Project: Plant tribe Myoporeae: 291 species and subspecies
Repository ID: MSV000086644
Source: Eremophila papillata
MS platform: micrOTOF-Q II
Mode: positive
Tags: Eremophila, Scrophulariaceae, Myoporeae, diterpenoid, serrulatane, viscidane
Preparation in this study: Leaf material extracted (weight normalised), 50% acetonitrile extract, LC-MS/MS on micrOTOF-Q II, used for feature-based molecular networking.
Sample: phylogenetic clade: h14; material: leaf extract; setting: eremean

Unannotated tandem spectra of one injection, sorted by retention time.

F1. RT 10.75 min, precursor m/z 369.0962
135.0438 100, 151.0755 23, 149.0239 21, 165.0542 15, 339.1262 10, 136.0482 8, 203.0680 4, 189.0875 4, 331.1957 3, 221.0804 3, 150.0284 3, 219.1030 2, 152.0781 2, 201.0525 2

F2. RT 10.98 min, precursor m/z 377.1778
327.1592 100, 309.1492 83, 345.1694 49, 281.1522 48, 219.1018 32, 328.1657 26, 205.0862 26, 310.1511 25, 271.1352 25, 243.0979 21, 299.1633 21, 265.1579 21, 282.1550 19, 187.0777 18

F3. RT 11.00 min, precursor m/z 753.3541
359.1856 100, 377.1947 76, 327.1597 52, 345.1694 48, 309.1479 47, 360.1898 38, 313.1791 27, 341.1711 20, 378.1969 19, 299.1669 15, 346.1776 14, 328.1576 10, 310.1483 9, 314.1728 7

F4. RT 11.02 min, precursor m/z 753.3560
359.1834 100, 377.1967 60, 327.1578 49, 309.1507 48, 345.1732 46, 313.1767 33, 360.1824 24, 378.1992 19, 341.1714 19, 328.1620 18, 95.0835 11, 281.1540 11, 346.1742 9, 310.1471 7

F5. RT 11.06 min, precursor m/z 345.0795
330.0731 100, 331.0786 14, 315.0449 5, 271.1483 4, 329.0633 4, 332.0827 4, 309.1407 3, 109.1014 3, 327.1592 3, 162.0635 2, 259.1115 2, 229.0974 2, 314.1816 2, 169.0094 2

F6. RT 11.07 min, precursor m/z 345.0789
330.0731 100, 331.0777 16, 329.0622 6, 332.0762 4, 315.0345 3, 327.1568 2, 168.0096 2, 301.0624 2

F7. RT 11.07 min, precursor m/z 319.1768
193.0854 100, 109.1010 77, 67.0534 31, 217.0860 22, 175.0750 18, 81.0704 18, 147.0810 15, 217.1173 14, 110.1040 14, 145.0598 13, 191.0747 13, 139.0422 12, 227.1051 12, 205.0867 11

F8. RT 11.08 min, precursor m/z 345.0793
330.0740 100, 331.0773 18, 329.0617 5, 169.0130 3, 332.0838 2, 315.0479 2

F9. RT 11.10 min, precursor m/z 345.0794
330.0727 100, 331.0767 17, 329.0653 3, 332.0818 2

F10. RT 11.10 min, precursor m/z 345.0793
330.0731 100, 331.0757 16, 329.0653 3

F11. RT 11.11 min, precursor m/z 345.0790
330.0732 100, 331.0770 16, 329.0677 3

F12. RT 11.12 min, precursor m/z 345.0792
330.0734 100, 331.0771 16, 329.0650 3

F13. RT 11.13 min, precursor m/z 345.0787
330.0728 100, 331.0754 17, 329.0641 3

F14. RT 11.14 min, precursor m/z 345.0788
330.0735 100, 331.0759 16, 329.0661 3

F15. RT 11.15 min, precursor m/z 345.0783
330.0735 100, 331.0760 17, 329.0641 3, 332.0790 2

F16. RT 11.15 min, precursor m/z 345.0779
330.0728 100, 331.0760 17, 329.0662 3, 332.0785 2

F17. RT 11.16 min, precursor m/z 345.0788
330.0733 100, 331.0765 16, 329.0673 3, 332.0785 2

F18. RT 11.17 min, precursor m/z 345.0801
330.0732 100, 331.0758 16, 329.0680 3

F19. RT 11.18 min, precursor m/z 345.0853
330.0732 100, 331.0762 16, 329.0644 3

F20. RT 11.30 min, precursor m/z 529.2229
163.0400 100, 511.2299 13, 331.1851 10, 164.0435 9, 313.1858 6, 332.1873 4, 221.0814 4, 509.2160 4, 165.0458 4, 145.0262 4, 365.0913 4, 203.0701 3, 349.2117 3, 512.2351 3

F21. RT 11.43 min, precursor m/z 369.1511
298.1181 100, 151.0748 52, 283.0913 38, 299.1240 27, 320.1392 20, 311.1269 15, 284.1017 14, 268.1088 14, 305.1172 13, 201.0921 12, 351.1567 12, 189.0935 11, 321.1360 9, 203.1033 9

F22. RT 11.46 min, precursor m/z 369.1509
298.1193 100, 151.0743 58, 283.0958 36, 299.1253 29, 320.1387 23, 284.1018 16, 311.1288 16, 201.0912 13, 268.1089 12, 189.0903 12, 336.1357 11, 351.1587 10, 305.1179 10, 324.1346 9

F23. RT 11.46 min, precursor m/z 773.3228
249.1114 100, 369.1679 79, 189.0903 64, 219.1007 51, 151.0753 25, 298.1210 20, 351.1577 18, 370.1715 17, 201.0917 15, 299.1243 13, 250.1144 13, 231.1030 9, 220.1042 7, 190.0947 7

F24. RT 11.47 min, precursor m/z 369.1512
298.1199 100, 151.0747 64, 283.0954 44, 299.1260 28, 320.1406 25, 311.1266 23, 268.1093 18, 201.0903 17, 284.1042 15, 351.1593 13, 189.0914 13, 305.1205 11, 203.1044 9, 324.1366 8

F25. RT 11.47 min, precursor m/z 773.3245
249.1116 100, 369.1685 73, 189.0906 59, 219.1017 48, 151.0750 27, 351.1579 21, 370.1723 20, 298.1180 17, 250.1165 13, 201.0914 13, 231.1011 11, 299.1275 9, 339.1582 8, 220.1046 7

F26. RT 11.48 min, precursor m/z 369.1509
298.1201 100, 151.0749 58, 283.0960 35, 299.1248 27, 320.1398 22, 311.1284 18, 284.1023 17, 201.0916 15, 268.1071 15, 189.0903 11, 305.1154 11, 351.1596 10, 319.1326 8, 203.1073 8

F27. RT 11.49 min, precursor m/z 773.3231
249.1122 100, 369.1690 75, 189.0911 56, 219.1014 56, 151.0745 23, 298.1205 17, 351.1589 17, 370.1731 15, 250.1159 13, 201.0910 11, 299.1271 10, 231.1014 9, 190.0960 8, 339.1599 6

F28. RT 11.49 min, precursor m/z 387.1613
298.1197 100, 151.0755 55, 299.1244 27, 320.1430 23, 283.0953 22, 189.0923 18, 203.1066 17, 201.0901 16, 351.1617 14, 311.1251 13, 284.1057 8, 268.1064 8, 231.1015 8, 305.1181 8

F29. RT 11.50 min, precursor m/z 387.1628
298.1190 100, 151.0745 59, 299.1250 29, 320.1429 23, 283.0993 20, 189.0918 18, 351.1585 13, 311.1303 13, 201.0923 12, 284.0991 10, 268.1085 9, 324.1340 8, 203.1072 8, 152.0769 8

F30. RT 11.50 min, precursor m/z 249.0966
189.0916 100, 174.0681 87, 201.0905 53, 158.0704 22, 159.0443 12, 175.0720 12, 190.0924 10, 202.0933 9, 159.0785 6, 151.0747 5, 188.0814 5, 186.0650 5, 129.0677 4, 157.0698 4
